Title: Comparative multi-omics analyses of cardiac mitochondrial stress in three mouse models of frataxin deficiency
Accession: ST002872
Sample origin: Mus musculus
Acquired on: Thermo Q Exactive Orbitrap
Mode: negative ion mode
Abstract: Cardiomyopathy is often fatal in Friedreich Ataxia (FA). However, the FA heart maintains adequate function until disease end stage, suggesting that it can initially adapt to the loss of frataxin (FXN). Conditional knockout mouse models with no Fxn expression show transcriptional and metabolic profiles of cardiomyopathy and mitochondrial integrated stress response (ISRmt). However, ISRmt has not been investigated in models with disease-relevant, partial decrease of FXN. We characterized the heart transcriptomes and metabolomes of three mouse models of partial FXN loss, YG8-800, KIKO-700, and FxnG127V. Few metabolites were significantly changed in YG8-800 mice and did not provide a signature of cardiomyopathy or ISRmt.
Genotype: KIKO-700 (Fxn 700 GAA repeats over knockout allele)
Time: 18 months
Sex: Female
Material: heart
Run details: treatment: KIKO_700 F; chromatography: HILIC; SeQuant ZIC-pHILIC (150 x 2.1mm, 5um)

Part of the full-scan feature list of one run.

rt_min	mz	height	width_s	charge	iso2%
12.77	159.965	2.6e4	32	-	-
12.77	132.038	2.2e4	70	-	-
12.77	89.044	2.0e4	26	-	-
12.77	144.045	1.8e4	10	-	-
12.77	109.000	1.8e4	156	-	-
12.77	136.991	1.6e4	22	-	-
12.79	608.836	1.0e5	27	-	-
12.79	179.045	5.0e4	294	-	-
12.79	728.794	4.3e4	17	-	-
12.79	152.046	4.1e4	276	-	-
12.79	526.823	4.0e4	37	-	-
12.79	289.115	3.4e4	13	-	-
12.79	826.770	2.7e4	17	-	-
12.79	172.025	1.8e4	46	-	-
12.79	105.038	1.5e4	8	-	-
12.81	137.940	7.9e4	23	-	-
12.81	149.988	2.2e4	17	-	-
12.81	327.114	1.7e4	19	-	-
12.81	144.038	1.6e4	21	-	-
12.81	153.056	1.6e4	9	-	-
12.83	192.023	3.2e4	25	-	-
12.83	100.961	2.6e4	67	-	-
12.83	222.008	2.3e4	13	-	-
12.83	668.815	1.7e4	7	-	-
12.83	119.976	1.7e4	17	-	-
12.83	209.056	1.4e4	14	-	-
12.83	180.041	1.4e4	22	-	-
12.83	122.036	1.4e4	10	-	-
12.86	630.818	7.4e4	25	-	-
12.86	137.986	5.9e4	22	-	-
12.86	412.870	5.8e4	41	-	-
12.86	178.884	4.8e4	21	-	-
12.86	116.983	4.5e4	21	-	-
12.86	414.858	3.9e4	30	-	-
12.86	454.976	3.4e4	14	-	-
12.86	414.886	2.3e4	23	-	-
12.86	574.935	2.1e4	8	-	-
12.86	162.077	1.9e4	18	-	-
12.86	128.072	1.9e4	107	-	-
12.86	125.900	1.9e4	21	-	-
12.86	432.856	1.8e4	26	-	-
12.86	110.001	1.5e4	27	-	-
12.88	629.134	5.9e4	12	-	-
12.88	114.030	2.2e4	76	-	-
12.88	113.989	1.8e4	34	-	-
12.88	744.760	1.5e4	16	-	-
12.90	170.997	4.3e4	23	-	-
12.90	238.981	3.7e4	36	-	-
12.90	160.025	2.4e4	27	-	-
12.90	204.999	2.3e4	22	-	-
12.90	176.046	2.0e4	37	-	-
12.90	679.804	1.3e4	9	-	-
12.90	112.056	1.3e4	21	-	-
12.92	194.900	4.2e4	17	-	-
12.92	250.002	2.3e4	13	-	-
12.92	150.042	2.3e4	154	-	-
12.92	164.994	2.1e4	21	-	-
12.92	127.998	1.8e4	36	-	-
12.92	173.118	1.7e4	63	-	-
12.92	118.005	1.6e4	51	-	-
12.92	119.031	1.3e4	12	-	-
12.94	289.033	1.1e5	13	-	-
12.94	532.842	1.0e5	29	-	-
12.94	197.895	9.6e4	21	-	-
12.94	387.010	5.2e4	13	-	-
12.94	652.800	3.4e4	23	-	-
12.94	428.846	2.8e4	24	-	-
12.94	750.775	2.6e4	22	-	-
12.94	631.800	2.2e4	14	-	-
12.94	198.893	2.2e4	20	-	-
12.94	316.909	1.4e4	28	-	-
12.94	191.046	1.4e4	12	-	-
12.96	434.864	1.1e5	29	-	-
12.96	154.025	3.8e4	24	-	-
12.96	128.040	2.9e4	33	-	-
12.96	304.991	2.6e4	21	-	-
12.96	125.047	1.8e4	88	-	-
12.96	330.879	1.7e4	35	-	-
12.96	574.059	1.6e4	11	-	-
12.96	191.010	1.4e4	9	-	-
12.99	163.025	1.2e5	36	-	-
12.99	155.010	1.9e4	30	-	-
12.99	548.806	1.8e4	16	-	-
12.99	222.028	1.5e4	12	-	-
12.99	296.008	1.5e4	14	-	-
13.01	198.918	9.9e4	41	-	-
13.01	404.053	3.2e4	22	-	-
13.01	210.008	2.6e4	13	-	-
13.01	221.984	2.2e4	25	-	-
13.01	236.902	1.8e4	14	-	-
13.01	436.840	1.7e4	17	-	-
13.01	199.097	1.5e4	25	-	-
13.03	145.014	1.3e5	14	-	-
13.03	254.913	1.2e5	14	-	-
13.03	314.019	5.0e4	18	-	-
13.03	240.018	3.9e4	13	-	-
13.03	646.784	2.3e4	16	-	-
13.03	314.895	1.3e4	16	-	-
13.03	197.045	1.3e4	13	-	-
13.03	201.113	1.3e4	29	-	-
13.03	205.035	1.3e4	8	-	-
13.05	554.824	3.4e4	18	-	-
13.05	456.846	2.7e4	25	-	-
13.05	276.936	2.6e4	23	-	-
13.05	177.048	2.1e4	16	-	-
13.05	454.838	2.1e4	13	-	-
13.05	139.023	2.0e4	280	-	-
13.05	450.829	1.9e4	11	-	-
13.05	177.046	1.5e4	16	-	-
13.05	157.033	1.2e4	8	-	-
13.05	237.988	1.2e4	5	-	-
13.07	330.870	2.3e4	26	-	-
13.07	177.034	1.9e4	7	-	-
13.07	434.851	1.8e4	13	-	-
13.07	119.039	1.8e4	282	-	-
13.07	239.140	1.4e4	12	-	-
13.07	89.047	1.3e4	50	-	-
13.07	186.041	1.2e4	12	-	-
13.07	170.082	1.2e4	18	-	-
13.10	336.887	1.1e5	26	-	-
13.10	342.557	5.1e4	13	-	-
13.10	308.057	2.5e4	51	-	-
13.10	157.062	2.1e4	123	-	-
13.10	181.947	1.7e4	13	-	-
13.10	187.072	1.7e4	8	-	-
13.12	133.006	6.3e4	8	-	-
13.12	238.976	4.7e4	12	-	-
13.12	686.122	4.0e4	13	-	-
13.12	106.041	1.4e4	12	-	-
13.12	205.025	1.3e4	10	-	-
13.14	143.108	4.5e4	416	-	-
13.14	148.015	1.8e4	29	-	-
13.14	171.030	1.7e4	133	-	-
13.14	110.044	1.4e4	13	-	-
13.14	125.900	1.4e4	5	-	-
13.14	143.054	1.3e4	17	-	-
13.16	132.975	1.1e5	15	-	-
13.16	139.004	4.5e4	293	-	-
13.16	133.225	2.4e4	6	-	-
13.16	331.948	2.2e4	12	-	-
13.16	88.012	2.2e4	289	-	-
13.16	277.026	2.1e4	10	-	-
13.16	266.968	2.0e4	22	-	-
13.16	327.114	1.8e4	10	-	-
13.16	105.038	1.4e4	23	-	-
13.18	117.056	7.4e4	305	-	-
13.18	215.017	3.5e4	12	-	-
13.18	349.022	3.2e4	19	-	-
13.18	126.056	3.1e4	291	-	-
13.18	470.908	2.8e4	10	-	-
13.18	194.046	2.5e4	77	-	-
13.18	352.926	2.4e4	12	-	-
13.18	182.009	2.3e4	128	-	-
13.18	114.003	2.0e4	22	-	-
13.18	128.018	1.7e4	103	-	-
13.18	98.036	1.5e4	76	-	-
13.20	116.007	1.2e5	10	-	-
13.20	350.950	8.3e4	14	-	-
13.20	201.135	3.6e4	16	-	-
13.20	128.030	3.1e4	55	-	-
13.20	162.031	3.1e4	292	-	-
13.20	172.061	2.4e4	289	-	-
13.20	96.987	2.2e4	89	-	-
13.20	194.997	2.2e4	22	-	-
13.20	125.044	2.1e4	173	-	-
13.20	152.071	2.0e4	100	-	-
13.20	162.077	1.9e4	261	-	-
13.20	215.005	1.7e4	13	-	-
13.20	338.988	1.7e4	16	-	-
13.20	137.043	1.5e4	42	-	-
13.20	167.002	1.3e4	9	-	-
13.23	289.018	9.1e4	10	-	-
13.23	146.025	7.5e4	362	-	-
13.23	190.014	4.8e4	421	-	-
13.23	372.932	4.4e4	13	-	-
13.23	290.981	3.7e4	12	-	-
13.23	274.955	2.6e4	17	-	-
13.23	132.643	2.0e4	10	-	-
13.23	267.036	1.9e4	13	-	-
13.23	158.126	1.8e4	30	-	-
13.23	144.981	1.8e4	44	-	-
13.25	615.085	4.9e4	18	-	-
13.25	115.000	3.6e4	13	-	-
13.25	558.004	3.3e4	14	-	-
13.25	677.963	3.0e4	14	-	-
13.25	153.055	2.2e4	273	-	-
13.25	142.025	1.5e4	12	-	-
13.27	133.021	1.3e5	18	-	-
13.27	386.969	6.3e4	12	-	-
13.27	166.014	3.8e4	172	-	-
13.27	142.014	3.7e4	319	-	-
13.27	232.939	3.4e4	18	-	-
13.27	115.007	2.6e4	14	-	-
13.27	268.916	2.2e4	16	-	-
13.27	163.061	1.7e4	286	-	-
13.27	146.036	1.3e4	17	-	-
13.29	168.991	1.3e5	23	-	-
13.29	132.972	7.0e4	9	-	-
13.29	579.986	6.0e4	14	-	-
13.29	133.024	5.2e4	17	-	-
13.29	482.009	4.9e4	17	-	-
13.29	133.003	3.8e4	14	-	-
13.29	132.805	3.2e4	15	-	-
13.29	87.045	2.3e4	301	-	-
13.29	303.012	2.3e4	12	-	-
13.29	144.045	2.0e4	262	-	-
13.29	119.025	1.7e4	161	-	-
13.29	129.067	1.5e4	16	-	-
13.29	181.091	1.5e4	33	-	-
13.29	197.057	1.5e4	31	-	-
13.29	151.026	1.4e4	38	-	-
13.29	185.045	1.4e4	13	-	-
13.29	115.036	1.4e4	8	-	-
13.31	112.015	4.7e4	319	-	-
13.31	175.025	3.3e4	29	-	-
13.31	133.040	2.4e4	44	-	-
13.31	185.118	2.1e4	100	-	-
13.31	169.025	1.9e4	44	-	-
13.31	699.944	1.9e4	12	-	-
13.31	133.047	1.4e4	12	-	-
13.33	782.982	2.2e4	13	-	-
13.33	725.108	2.1e4	5	-	-
13.33	140.072	2.0e4	138	-	-
13.33	206.046	1.6e4	19	-	-
13.33	92.034	1.6e4	72	-	-
13.33	106.041	1.6e4	50	-	-
13.33	125.900	1.5e4	31	-	-
13.35	227.202	2.3e4	234	-	-
13.35	622.079	2.0e4	9	-	-
13.35	161.010	1.6e4	12	-	-
13.35	429.050	1.3e4	8	-	-
13.38	384.032	4.2e4	18	-	-
13.38	587.029	3.5e4	14	-	-
13.38	357.070	2.2e4	14	-	-
13.38	393.044	2.2e4	8	-	-
13.38	115.000	2.0e4	7	-	-
13.38	236.988	1.9e4	17	-	-
13.38	276.937	1.7e4	33	-	-
13.38	176.046	1.7e4	252	-	-
13.38	159.041	1.3e4	30	-	-
13.40	685.006	4.0e4	17	-	-
13.40	131.054	1.8e4	263	-	-
13.40	127.076	1.6e4	38	-	-
13.40	171.041	1.6e4	254	-	-
13.40	143.054	1.4e4	9	-	-
13.40	170.082	1.3e4	17	-	-
13.42	536.068	4.2e4	13	-	-
13.42	476.958	3.8e4	17	-	-
13.42	341.025	2.5e4	17	-	-
13.42	118.041	2.1e4	252	-	-
13.42	454.976	1.9e4	11	-	-
13.42	212.980	1.8e4	14	-	-
13.42	574.935	1.4e4	13	-	-
13.44	182.997	1.1e5	16	-	-
13.44	163.018	2.4e4	13	-	-
13.44	519.052	2.1e4	8	-	-
13.44	177.004	1.9e4	11	-	-
13.44	358.948	1.7e4	12	-	-
13.44	276.109	1.4e4	23	-	-
13.44	404.053	1.2e4	24	-	-
13.46	378.981	4.9e4	14	-	-
13.46	119.031	1.4e4	13	-	-
13.49	150.001	3.0e4	15	-	-
13.49	197.895	2.0e4	16	-	-
13.49	159.965	1.8e4	19	-	-
13.49	146.010	1.8e4	8	-	-
13.49	192.103	1.4e4	8	-	-
13.51	298.931	6.3e4	26	-	-
13.51	254.913	6.2e4	20	-	-
13.51	742.068	6.1e4	13	1	-
13.51	296.008	4.1e4	33	-	-
13.51	434.851	1.8e4	26	-	-
13.51	498.940	1.7e4	13	-	-
13.53	402.994	3.5e4	17	-	-
13.53	274.872	2.0e4	15	-	-
13.53	112.987	1.8e4	24	-	-
13.53	410.880	1.5e4	19	-	-
13.53	554.822	1.5e4	8	-	-
13.53	156.925	1.5e4	28	-	-
13.53	118.030	1.2e4	41	-	-
13.53	396.896	1.2e4	12	-	-
13.55	132.982	1.7e4	13	-	-
13.55	436.840	1.4e4	16	-	-
13.55	168.041	1.3e4	8	-	-
13.55	109.008	1.3e4	12	-	-
13.57	168.066	2.0e4	262	-	-
13.57	135.020	1.6e4	9	-	-
13.57	467.044	1.2e4	9	-	-
13.60	564.063	1.8e4	12	-	-
13.60	364.082	1.5e4	9	-	-
13.60	100.012	1.4e4	28	-	-
13.60	328.937	1.4e4	5	-	-
13.60	166.994	1.2e4	12	-	-
13.62	423.022	8.8e4	12	-	-
13.62	254.959	4.3e4	70	-	-
13.62	306.940	4.2e4	17	-	-
13.62	318.094	1.9e4	11	-	-
13.62	96.973	1.5e4	8	-	-
13.62	304.991	1.5e4	9	-	-
13.62	358.869	1.3e4	17	-	-
13.64	338.066	9.6e4	21	-	-
13.64	154.928	3.9e4	64	-	-
13.64	135.034	2.2e4	25	-	-
13.64	181.947	2.1e4	37	-	-
13.64	415.036	1.8e4	11	-	-
13.64	327.114	1.4e4	13	-	-
13.64	314.896	1.3e4	11	-	-
13.64	89.002	1.2e4	55	-	-
13.66	228.996	5.6e4	15	-	-
13.66	326.973	4.6e4	15	-	-
13.66	157.011	1.6e4	11	-	-
13.66	429.050	1.3e4	16	-	-
13.66	191.046	1.2e4	44	-	-
13.68	288.084	2.9e4	21	-	-
13.68	135.024	2.6e4	15	-	-
13.68	422.026	1.8e4	9	-	-
13.68	348.955	1.8e4	8	-	-
13.68	276.941	1.5e4	19	-	-
13.68	253.093	1.3e4	21	-	-
13.71	149.989	1.9e4	15	-	-
13.71	256.236	1.7e4	164	-	-
13.71	202.987	1.5e4	15	-	-
13.71	118.005	1.4e4	9	-	-
13.71	206.046	1.4e4	58	-	-
13.71	158.127	1.2e4	13	-	-
13.73	261.073	3.7e4	14	-	-
13.73	243.062	2.5e4	16	-	-
13.73	310.988	1.4e4	9	-	-
13.73	339.069	1.3e4	12	-	-
13.75	128.040	2.5e4	64	-	-
13.75	143.054	1.4e4	22	-	-
13.75	109.008	1.3e4	22	-	-
13.77	252.018	1.8e4	9	-	-
13.77	105.038	1.4e4	25	-	-
13.77	197.057	1.3e4	29	-	-
13.77	156.998	1.3e4	14	-	-
13.79	263.475	3.0e4	22	-	-
13.79	280.013	2.7e4	26	-	-
13.79	649.092	1.6e4	12	-	-
13.79	249.061	1.3e4	21	-	-
13.81	709.121	1.1e5	14	1	15
13.81	505.988	7.9e4	42	-	-
13.81	753.085	4.2e4	13	-	-
13.81	247.166	2.7e4	20	-	-
13.81	156.001	1.9e4	294	-	-
13.81	116.043	1.7e4	273	-	-
13.81	807.097	1.5e4	7	-	-
13.81	286.033	1.5e4	20	-	-
13.81	775.064	1.4e4	13	-	-
13.81	170.082	1.3e4	12	-	-
13.81	117.016	1.2e4	13	-	-
13.84	829.080	3.2e4	17	-	-
13.84	113.027	1.2e4	26	-	-
13.86	306.067	1.0e5	13	2	-
13.86	247.057	5.1e4	12	-	-
13.86	655.109	4.5e4	13	-	-
13.86	219.051	2.0e4	24	-	-
13.86	229.046	1.9e4	12	-	-
13.86	747.070	1.7e4	9	-	-
13.86	304.079	1.5e4	7	-	-
13.86	293.486	1.3e4	30	-	-
13.86	191.010	1.2e4	24	-	-
13.86	587.979	1.2e4	17	-	-
13.86	185.057	1.2e4	42	-	-
13.88	731.103	9.1e4	14	1	-
13.88	851.060	1.7e4	16	-	-
13.88	205.025	1.4e4	52	-	-
13.90	190.036	5.1e4	13	-	-
13.90	152.002	2.3e4	17	-	-
13.90	172.025	1.3e4	38	-	-
13.90	506.990	1.2e4	11	-	-
13.92	150.001	3.4e4	28	-	-
13.92	132.038	2.1e4	222	-	-
13.95	195.992	8.9e4	27	-	-
13.95	168.005	1.9e4	41	-	-
13.95	89.044	1.5e4	182	-	-
13.95	166.062	1.3e4	124	-	-
13.97	181.050	1.6e4	56	-	-
13.97	554.122	1.5e4	13	-	-
13.97	197.045	1.3e4	36	-	-
13.97	83.014	1.2e4	13	-	-
13.99	110.001	1.6e4	73	-	-
13.99	125.900	1.4e4	12	-	-
13.99	320.913	1.2e4	28	-	-
14.01	118.998	7.5e4	19	-	-
14.01	154.975	2.3e4	19	-	-
14.01	253.093	1.2e4	24	-	-
14.03	209.030	1.2e5	29	-	-
14.03	165.040	6.1e4	28	-	-
14.03	150.001	3.2e4	15	-	-
14.03	112.987	1.9e4	37	-	-
14.03	403.555	1.8e4	16	-	-
14.03	109.008	1.4e4	29	-	-
14.03	410.880	1.3e4	23	-	-
14.03	412.870	1.2e4	12	-	-
14.06	132.982	1.6e4	44	-	-
14.06	159.041	1.3e4	20	-	-
14.06	170.082	1.3e4	8	-	-
14.08	184.985	1.1e5	21	-	-
14.08	236.023	5.8e4	13	-	-
